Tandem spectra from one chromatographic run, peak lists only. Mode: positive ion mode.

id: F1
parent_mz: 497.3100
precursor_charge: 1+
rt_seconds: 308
peaks:
  - [122.9498, 0.09]
  - [157.1973, 0.08]
  - [195.0840, 0.39]
  - [227.2187, 0.08]
  - [239.2153, 0.30]
  - [267.2706, 0.06]
  - [269.2945, 0.07]
  - [271.2529, 0.67]
  - [283.2486, 0.11]
  - [285.1719, 0.06]
  - [309.3625, 0.10]
  - [315.3648, 0.10]
  - [325.2989, 0.07]
  - [339.3673, 0.07]
  - [365.3122, 0.28]
  - [403.4709, 0.10]
  - [409.4436, 0.07]
  - [420.3154, 0.07]
  - [421.3585, 1.00]
  - [423.4379, 0.18]
  - [433.4690, 0.06]
  - [437.3435, 0.40]
  - [438.1751, 0.08]
  - [439.3698, 0.85]
  - [449.5204, 0.06]
  - [450.7578, 0.07]
  - [465.3102, 0.47]
  - [479.4342, 0.39]

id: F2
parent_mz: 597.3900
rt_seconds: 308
peaks:
  - [123.1306, 0.08]
  - [137.0867, 0.05]
  - [157.1044, 0.03]
  - [181.0956, 0.11]
  - [215.1227, 0.30]
  - [221.2680, 0.02]
  - [237.2532, 0.03]
  - [239.1739, 0.10]
  - [253.2794, 0.03]
  - [255.1007, 0.10]
  - [273.1485, 0.24]
  - [291.2157, 0.06]
  - [295.3389, 0.03]
  - [313.2028, 0.03]
  - [353.3462, 0.02]
  - [409.3995, 0.02]
  - [467.4683, 0.05]
  - [469.3758, 0.06]
  - [484.7169, 0.03]
  - [485.5287, 0.07]
  - [487.5266, 0.04]
  - [503.3468, 0.73]
  - [521.3560, 1.00]
  - [537.4582, 0.03]
  - [539.4608, 0.26]
  - [565.5688, 0.03]
  - [579.4470, 0.08]
  - [580.3185, 0.03]

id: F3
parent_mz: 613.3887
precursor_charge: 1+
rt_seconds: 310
peaks:
  - [141.0932, 0.07]
  - [157.0578, 0.10]
  - [181.0942, 0.20]
  - [215.1548, 0.29]
  - [255.2652, 0.08]
  - [273.2685, 0.09]
  - [289.1787, 0.10]
  - [355.2105, 0.14]
  - [356.2133, 0.34]
  - [357.1895, 0.28]
  - [358.2557, 0.27]
  - [423.3446, 0.07]
  - [443.4177, 0.11]
  - [465.5522, 0.07]
  - [467.4627, 0.13]
  - [481.4710, 0.10]
  - [483.5177, 0.13]
  - [485.4143, 0.07]
  - [501.4152, 0.13]
  - [519.4116, 0.49]
  - [536.8935, 0.19]
  - [537.5783, 1.00]
  - [539.4930, 0.08]
  - [553.4959, 0.22]
  - [555.5032, 0.53]
  - [581.4983, 0.18]
  - [595.6547, 0.36]
  - [596.5417, 0.10]

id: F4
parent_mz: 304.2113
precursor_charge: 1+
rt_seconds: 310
peaks:
  - [95.0858, 0.75]
  - [99.0435, 0.43]
  - [110.9055, 0.39]
  - [113.0590, 1.00]
  - [123.0804, 0.72]
  - [131.0696, 0.45]
  - [142.1230, 0.82]
  - [286.1696, 0.35]

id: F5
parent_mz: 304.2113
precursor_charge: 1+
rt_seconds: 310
peaks:
  - [87.0803, 0.05]
  - [99.1156, 0.29]
  - [113.0418, 0.06]
  - [127.0236, 0.11]
  - [141.0508, 0.13]
  - [142.1815, 0.32]
  - [154.8557, 0.04]
  - [167.1122, 0.09]
  - [168.9847, 0.09]
  - [185.1651, 0.30]
  - [192.2349, 0.04]
  - [193.1788, 0.05]
  - [201.1956, 0.05]
  - [211.2470, 0.09]
  - [236.1589, 0.04]
  - [254.2487, 0.03]
  - [269.3021, 0.33]
  - [274.2733, 0.05]
  - [286.2745, 0.89]
  - [287.2759, 1.00]

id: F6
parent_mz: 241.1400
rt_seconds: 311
peaks:
  - [111.0735, 0.20]
  - [123.1516, 0.05]
  - [141.1693, 0.06]
  - [153.2003, 0.03]
  - [167.2082, 0.03]
  - [169.1638, 0.02]
  - [181.2312, 0.11]
  - [195.1322, 0.10]
  - [197.1516, 0.03]
  - [199.1178, 0.02]
  - [209.2552, 0.12]
  - [223.2364, 1.00]
  - [223.9868, 0.19]

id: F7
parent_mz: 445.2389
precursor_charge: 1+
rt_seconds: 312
peaks:
  - [123.0620, 0.04]
  - [137.0854, 0.10]
  - [139.1169, 0.03]
  - [181.1024, 0.20]
  - [183.1353, 0.05]
  - [195.1523, 0.44]
  - [195.9630, 0.03]
  - [197.1343, 0.09]
  - [237.1734, 0.09]
  - [239.1815, 0.15]
  - [253.1978, 0.49]
  - [255.2223, 0.17]
  - [267.2511, 0.03]
  - [295.2590, 0.03]
  - [297.3228, 0.06]
  - [307.2676, 0.03]
  - [311.2543, 0.23]
  - [313.2793, 0.52]
  - [327.2831, 0.06]
  - [329.2883, 0.03]
  - [367.4534, 0.03]
  - [371.3265, 1.00]
  - [385.3549, 0.46]
  - [387.4734, 0.03]
  - [415.3306, 0.03]
  - [427.3827, 0.07]
  - [428.3839, 0.04]
  - [429.2788, 0.20]

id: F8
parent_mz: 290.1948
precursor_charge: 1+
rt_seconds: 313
peaks:
  - [169.2094, 0.45]
  - [171.1236, 1.00]
  - [185.1017, 0.03]
  - [196.9215, 0.03]
  - [203.9485, 0.02]
  - [206.1122, 0.04]
  - [210.0717, 0.02]
  - [216.2531, 0.05]
  - [226.1824, 0.03]
  - [227.2434, 0.36]
  - [244.7636, 0.14]
  - [247.0643, 0.03]
  - [248.2384, 0.07]
  - [253.1020, 0.03]
  - [255.3199, 0.14]
  - [256.0780, 0.08]
  - [258.2859, 0.03]

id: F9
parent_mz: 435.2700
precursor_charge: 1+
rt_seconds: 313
peaks:
  - [123.1566, 0.11]
  - [125.0505, 0.10]
  - [143.1391, 0.33]
  - [155.1529, 0.12]
  - [156.9390, 0.16]
  - [221.2618, 0.16]
  - [250.3072, 0.16]
  - [253.1911, 0.30]
  - [293.2386, 0.88]
  - [321.0332, 0.11]
  - [323.1504, 0.18]
  - [335.3657, 0.12]
  - [337.3449, 0.13]
  - [341.3999, 0.12]
  - [354.3893, 0.29]
  - [361.2700, 0.21]
  - [365.2682, 0.35]
  - [372.4093, 0.35]
  - [375.4187, 0.22]
  - [377.3428, 0.37]
  - [390.2955, 0.45]
  - [391.1486, 0.11]
  - [399.3969, 0.10]
  - [400.7326, 0.15]
  - [403.4688, 0.36]
  - [417.3978, 1.00]
  - [418.4272, 0.23]
  - [426.9142, 0.16]

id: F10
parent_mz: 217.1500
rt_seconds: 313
peaks:
  - [100.1324, 0.11]
  - [125.1595, 0.02]
  - [133.0637, 0.06]
  - [138.1374, 0.36]
  - [139.0559, 0.08]
  - [140.9680, 0.03]
  - [158.1282, 0.04]
  - [159.1999, 0.16]
  - [161.1781, 0.86]
  - [172.1873, 0.02]
  - [174.0943, 0.03]
  - [189.2166, 1.00]
  - [189.8855, 0.05]

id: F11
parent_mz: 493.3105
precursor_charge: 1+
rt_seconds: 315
peaks:
  - [195.1297, 0.06]
  - [197.2152, 0.09]
  - [211.2214, 0.10]
  - [226.9617, 0.06]
  - [229.1712, 0.06]
  - [251.2985, 0.07]
  - [253.2614, 0.07]
  - [271.3139, 0.15]
  - [327.3538, 0.06]
  - [361.4297, 0.15]
  - [365.4447, 0.10]
  - [366.9482, 0.06]
  - [387.3793, 0.07]
  - [399.3140, 0.26]
  - [401.4480, 0.11]
  - [405.3938, 0.07]
  - [412.4451, 0.14]
  - [417.4604, 0.28]
  - [419.3825, 0.16]
  - [430.4877, 0.19]
  - [431.2686, 0.07]
  - [433.5168, 0.14]
  - [435.3573, 1.00]
  - [461.4294, 0.25]
  - [474.6584, 0.14]
  - [475.5391, 0.70]
  - [476.5177, 0.13]
  - [485.1279, 0.08]

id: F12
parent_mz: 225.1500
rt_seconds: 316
peaks:
  - [111.1254, 0.06]
  - [115.0426, 0.02]
  - [137.1409, 0.03]
  - [151.0764, 0.08]
  - [163.1317, 0.03]
  - [165.2043, 0.07]
  - [167.2038, 0.08]
  - [168.1154, 0.02]
  - [169.1666, 0.03]
  - [189.1773, 0.07]
  - [193.1565, 0.09]
  - [207.2300, 1.00]
  - [208.1555, 0.15]

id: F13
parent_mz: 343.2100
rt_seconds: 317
peaks:
  - [155.1971, 0.05]
  - [169.2156, 0.06]
  - [187.1752, 0.04]
  - [195.2057, 0.10]
  - [196.1080, 0.04]
  - [197.2173, 0.06]
  - [198.9257, 0.04]
  - [209.2261, 0.18]
  - [210.2359, 0.04]
  - [239.2074, 0.18]
  - [242.2458, 0.05]
  - [243.3028, 0.08]
  - [253.2999, 0.05]
  - [255.3098, 0.28]
  - [267.3257, 0.16]
  - [269.2327, 0.14]
  - [270.1675, 0.04]
  - [279.3301, 0.04]
  - [298.3217, 0.32]
  - [311.2307, 0.13]
  - [314.3591, 0.05]
  - [315.3893, 0.06]
  - [325.3909, 1.00]
  - [326.3307, 0.10]

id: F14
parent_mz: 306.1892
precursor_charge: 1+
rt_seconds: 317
peaks:
  - [99.0565, 0.03]
  - [115.0487, 0.04]
  - [127.1672, 0.07]
  - [135.9138, 0.04]
  - [139.1279, 0.03]
  - [140.8972, 0.08]
  - [148.1087, 0.03]
  - [171.7889, 0.07]
  - [179.9827, 0.07]
  - [202.2503, 0.05]
  - [215.2561, 0.07]
  - [218.1210, 0.11]
  - [220.2626, 0.04]
  - [222.1617, 0.05]
  - [242.7216, 0.06]
  - [245.2172, 0.07]
  - [251.0984, 0.04]
  - [255.2303, 0.04]
  - [259.3071, 0.06]
  - [264.3018, 0.04]
  - [271.2585, 0.11]
  - [274.2024, 0.12]
  - [288.2630, 1.00]

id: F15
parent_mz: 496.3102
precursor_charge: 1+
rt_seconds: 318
peaks:
  - [111.0824, 0.11]
  - [123.1434, 0.17]
  - [137.1642, 0.10]
  - [157.1896, 0.09]
  - [165.1966, 0.10]
  - [173.1998, 0.09]
  - [250.9178, 0.09]
  - [338.3198, 0.12]
  - [365.4350, 0.21]
  - [383.4315, 0.08]
  - [386.3451, 0.08]
  - [399.4016, 0.34]
  - [415.4511, 0.21]
  - [420.3323, 0.18]
  - [422.4760, 0.09]
  - [432.5047, 0.11]
  - [433.3794, 0.42]
  - [436.5081, 0.21]
  - [437.4142, 0.11]
  - [438.4564, 0.28]
  - [440.4115, 0.16]
  - [450.6942, 0.10]
  - [451.4164, 0.14]
  - [461.4652, 0.16]
  - [464.7806, 0.15]
  - [478.4306, 1.00]
  - [479.5169, 0.34]
  - [488.0903, 0.10]

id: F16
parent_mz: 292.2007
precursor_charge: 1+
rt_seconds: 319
peaks:
  - [99.0362, 0.04]
  - [113.0907, 0.04]
  - [125.1475, 0.06]
  - [149.1439, 0.03]
  - [164.1936, 0.04]
  - [171.0056, 0.08]
  - [175.2176, 0.03]
  - [176.2109, 0.04]
  - [178.2302, 0.03]
  - [180.2301, 0.03]
  - [205.2561, 0.02]
  - [208.2000, 0.05]
  - [209.2074, 1.00]
  - [209.8530, 0.04]
  - [218.2022, 0.06]
  - [219.1891, 0.06]
  - [221.1895, 0.95]
  - [229.2763, 0.13]
  - [233.7925, 0.11]
  - [247.2817, 0.13]
  - [248.2238, 0.03]
  - [250.2331, 0.10]
  - [257.0744, 0.08]
  - [260.2418, 0.07]
  - [261.2441, 0.02]
  - [264.3279, 0.03]
  - [274.3337, 0.82]
  - [275.3424, 0.18]

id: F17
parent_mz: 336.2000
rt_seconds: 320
peaks:
  - [85.1085, 0.04]
  - [97.1295, 0.06]
  - [101.1120, 0.09]
  - [113.1241, 0.22]
  - [149.1693, 0.04]
  - [162.2037, 0.05]
  - [163.0721, 0.06]
  - [173.1609, 0.04]
  - [179.1927, 0.05]
  - [185.2101, 0.04]
  - [266.2506, 0.06]
  - [273.2641, 1.00]
  - [274.3277, 0.04]
  - [277.2245, 0.04]
  - [283.2141, 0.05]
  - [301.3306, 0.15]
  - [319.3911, 0.73]

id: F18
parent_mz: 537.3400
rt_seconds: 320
peaks:
  - [97.0647, 0.06]
  - [99.0440, 0.06]
  - [123.0805, 0.07]
  - [137.0957, 0.05]
  - [149.0447, 0.55]
  - [150.0439, 0.10]
  - [167.0553, 0.21]
  - [195.1000, 0.05]
  - [221.0835, 0.07]
  - [222.0858, 0.05]
  - [223.0628, 0.05]
  - [224.0616, 0.06]
  - [240.0973, 0.06]
  - [255.1236, 0.05]
  - [281.0510, 0.54]
  - [282.0508, 0.49]
  - [299.0614, 0.93]
  - [300.0619, 1.00]
  - [330.3069, 0.04]
  - [342.0161, 0.06]
  - [344.9765, 0.09]
  - [345.9756, 0.18]
  - [359.0304, 0.07]
  - [360.0287, 0.23]
  - [415.0358, 0.14]
  - [416.0369, 0.83]
  - [439.3402, 0.04]
  - [504.1073, 0.17]

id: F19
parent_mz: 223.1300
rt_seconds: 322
peaks:
  - [113.0899, 0.68]
  - [123.0699, 0.35]
  - [127.1059, 0.09]
  - [137.1715, 0.05]
  - [138.0445, 0.04]
  - [139.1598, 0.11]
  - [141.0424, 0.05]
  - [147.1774, 0.92]
  - [149.1438, 0.25]
  - [151.1982, 0.10]
  - [153.0462, 0.13]
  - [160.0895, 0.06]
  - [163.1065, 0.42]
  - [163.9407, 0.08]
  - [165.2103, 0.63]
  - [166.1641, 0.07]
  - [167.1196, 0.20]
  - [168.9812, 0.03]
  - [187.2274, 1.00]
  - [191.2391, 0.11]
  - [204.2538, 0.09]
  - [206.0820, 0.28]
  - [207.2089, 0.03]

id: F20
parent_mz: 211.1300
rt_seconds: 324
peaks:
  - [109.1011, 0.03]
  - [123.1213, 0.02]
  - [137.1024, 0.04]
  - [138.1458, 0.03]
  - [147.1753, 0.23]
  - [148.9283, 0.03]
  - [153.1860, 0.03]
  - [155.1906, 0.03]
  - [165.1748, 0.08]
  - [169.0065, 0.09]
  - [175.1133, 0.11]
  - [193.1761, 1.00]
  - [193.7795, 0.11]

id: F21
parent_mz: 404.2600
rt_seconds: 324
peaks:
  - [99.1019, 0.05]
  - [109.0972, 0.06]
  - [113.1244, 0.05]
  - [115.1159, 0.03]
  - [121.1051, 0.04]
  - [123.1583, 0.08]
  - [130.1365, 0.03]
  - [137.1672, 0.06]
  - [153.0241, 0.04]
  - [155.1698, 0.05]
  - [165.1343, 0.06]
  - [167.1077, 0.03]
  - [169.1635, 0.12]
  - [177.2239, 0.05]
  - [211.1583, 0.03]
  - [227.2170, 0.03]
  - [251.2154, 0.05]
  - [256.2402, 0.03]
  - [271.2149, 0.04]
  - [301.3033, 0.06]
  - [307.3155, 0.12]
  - [323.3960, 0.14]
  - [329.3088, 0.04]
  - [341.3971, 0.91]
  - [359.3398, 1.00]
  - [371.7970, 0.04]
  - [386.3456, 0.45]
  - [387.4693, 0.32]

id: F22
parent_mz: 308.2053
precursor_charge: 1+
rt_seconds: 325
peaks:
  - [153.1188, 0.06]
  - [179.1619, 0.06]
  - [192.2119, 0.03]
  - [193.9417, 0.07]
  - [235.0161, 0.02]
  - [244.9650, 0.02]
  - [249.2650, 0.03]
  - [250.2925, 0.06]
  - [252.2793, 0.10]
  - [262.3315, 0.06]
  - [264.2695, 0.06]
  - [272.3153, 0.03]
  - [280.3329, 0.08]
  - [290.2584, 1.00]
  - [291.2595, 0.12]
  - [292.1813, 0.04]

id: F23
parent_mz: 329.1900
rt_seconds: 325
peaks:
  - [98.9855, 0.04]
  - [123.1401, 0.17]
  - [153.1671, 0.04]
  - [154.1684, 0.05]
  - [171.1185, 0.06]
  - [173.2130, 0.05]
  - [176.9999, 0.04]
  - [183.1989, 0.23]
  - [201.0439, 0.05]
  - [202.2586, 0.05]
  - [213.2617, 0.07]
  - [216.2633, 0.18]
  - [251.0939, 0.11]
  - [253.1339, 0.21]
  - [255.0730, 0.16]
  - [257.1309, 0.09]
  - [271.3228, 0.14]
  - [272.3203, 0.05]
  - [273.2967, 0.06]
  - [282.3369, 0.09]
  - [283.2834, 0.23]
  - [284.2907, 0.15]
  - [285.2096, 0.05]
  - [287.2630, 0.04]
  - [297.3042, 0.96]
  - [298.1801, 0.06]
  - [311.3434, 1.00]
  - [312.3679, 0.17]

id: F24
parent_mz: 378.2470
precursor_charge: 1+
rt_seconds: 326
peaks:
  - [95.0156, 0.48]
  - [96.9624, 0.56]
  - [97.0642, 1.00]
  - [99.0805, 0.69]
  - [125.0961, 0.70]
  - [162.0861, 0.54]
  - [231.0012, 0.53]
  - [310.1307, 0.48]
  - [311.8536, 0.45]
  - [317.2420, 0.50]
  - [346.1909, 0.52]
  - [347.2172, 0.48]
  - [357.7587, 0.45]

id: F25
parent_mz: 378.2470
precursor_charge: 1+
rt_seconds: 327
peaks:
  - [99.0994, 0.60]
  - [115.1246, 0.09]
  - [121.1476, 0.09]
  - [123.1332, 0.20]
  - [125.0676, 0.12]
  - [139.1010, 0.14]
  - [141.1342, 0.13]
  - [153.1679, 0.13]
  - [157.1346, 0.43]
  - [183.2092, 0.14]
  - [185.1557, 0.08]
  - [241.2717, 0.10]
  - [243.2186, 0.13]
  - [247.2917, 0.19]
  - [257.2326, 0.11]
  - [265.3164, 0.35]
  - [292.3441, 0.12]
  - [294.3396, 0.08]
  - [297.3204, 0.09]
  - [299.2811, 0.14]
  - [306.2608, 0.09]
  - [319.3871, 0.08]
  - [320.2792, 0.13]
  - [332.3303, 0.32]
  - [333.3418, 1.00]
  - [343.3395, 0.15]
  - [360.3765, 0.82]
  - [361.3455, 0.40]

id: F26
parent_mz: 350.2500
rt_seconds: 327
peaks:
  - [97.1294, 0.10]
  - [99.0942, 0.11]
  - [113.0959, 0.11]
  - [143.0639, 0.05]
  - [172.9879, 0.05]
  - [177.1577, 0.05]
  - [207.2201, 0.05]
  - [220.1372, 0.09]
  - [230.1575, 0.05]
  - [236.2622, 0.05]
  - [249.2906, 0.05]
  - [250.2104, 0.05]
  - [261.2750, 0.06]
  - [269.2199, 0.15]
  - [271.2549, 0.06]
  - [276.3099, 0.07]
  - [287.2661, 0.43]
  - [290.3175, 0.06]
  - [291.2613, 0.05]
  - [292.3142, 1.00]
  - [293.3005, 0.09]
  - [305.2417, 0.38]
  - [306.3522, 0.05]
  - [314.3241, 0.12]
  - [315.3449, 0.07]
  - [318.3296, 0.11]
  - [332.3126, 0.92]
  - [333.3000, 0.27]

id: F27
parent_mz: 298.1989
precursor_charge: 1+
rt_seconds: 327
peaks:
  - [125.0978, 0.05]
  - [156.1439, 0.03]
  - [169.1411, 0.19]
  - [183.2071, 0.05]
  - [199.2130, 0.05]
  - [211.2411, 0.20]
  - [226.2852, 0.03]
  - [229.2018, 0.02]
  - [240.1412, 0.03]
  - [253.2810, 0.35]
  - [254.3188, 0.17]
  - [265.2944, 0.03]
  - [280.7030, 0.06]
  - [281.3478, 1.00]
  - [282.3148, 0.09]

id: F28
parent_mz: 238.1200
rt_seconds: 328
peaks:
  - [123.1014, 0.02]
  - [139.1474, 0.06]
  - [140.0978, 0.02]
  - [156.1696, 1.00]
  - [166.1387, 0.05]
  - [178.1557, 0.07]
  - [179.1294, 0.04]
  - [180.1254, 0.23]
  - [181.0794, 0.04]
  - [196.0827, 0.02]
  - [219.2351, 0.10]
  - [220.2320, 0.24]
  - [221.2162, 0.07]

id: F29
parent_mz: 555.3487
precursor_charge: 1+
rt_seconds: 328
peaks:
  - [123.1225, 0.11]
  - [139.0961, 0.06]
  - [157.0628, 0.08]
  - [181.2130, 0.06]
  - [195.1676, 0.06]
  - [213.2408, 0.05]
  - [215.2300, 0.14]
  - [295.3535, 0.05]
  - [309.3195, 0.07]
  - [325.3383, 0.06]
  - [397.4298, 0.05]
  - [423.3861, 0.12]
  - [425.4697, 0.07]
  - [427.3636, 0.07]
  - [443.4022, 0.07]
  - [460.7480, 0.05]
  - [461.4272, 0.23]
  - [467.4971, 0.15]
  - [479.3532, 1.00]
  - [481.4505, 0.15]
  - [495.4211, 0.29]
  - [496.5042, 0.07]
  - [497.4571, 0.80]
  - [519.4599, 0.06]
  - [523.4882, 0.14]
  - [536.5480, 0.05]
  - [537.5303, 0.26]
  - [538.6500, 0.06]

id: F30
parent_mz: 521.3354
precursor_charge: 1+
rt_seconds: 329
peaks:
  - [123.1485, 0.06]
  - [137.1651, 0.04]
  - [157.1866, 0.03]
  - [181.1994, 0.03]
  - [215.1923, 0.11]
  - [269.2698, 0.03]
  - [271.3094, 0.03]
  - [295.3053, 0.07]
  - [313.3107, 0.04]
  - [315.2521, 0.03]
  - [339.3988, 0.12]
  - [393.4255, 0.03]
  - [409.4013, 0.08]
  - [427.3985, 0.11]
  - [429.0367, 0.03]
  - [444.7361, 0.03]
  - [445.4747, 0.15]
  - [447.4216, 0.11]
  - [458.4058, 0.04]
  - [461.2907, 0.06]
  - [463.3530, 0.14]
  - [476.4303, 0.03]
  - [485.4995, 1.00]
  - [489.3683, 0.25]
  - [494.1387, 0.04]
  - [503.4660, 0.24]
  - [504.4773, 0.07]
  - [512.8394, 0.05]

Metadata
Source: Homo sapiens
MS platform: LTQ Orbitrap Velos
Treatment: icMERS-CoV infection
Time: 24 h
Method: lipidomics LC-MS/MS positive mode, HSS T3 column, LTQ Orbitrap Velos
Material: primary human airway epithelial cells
Data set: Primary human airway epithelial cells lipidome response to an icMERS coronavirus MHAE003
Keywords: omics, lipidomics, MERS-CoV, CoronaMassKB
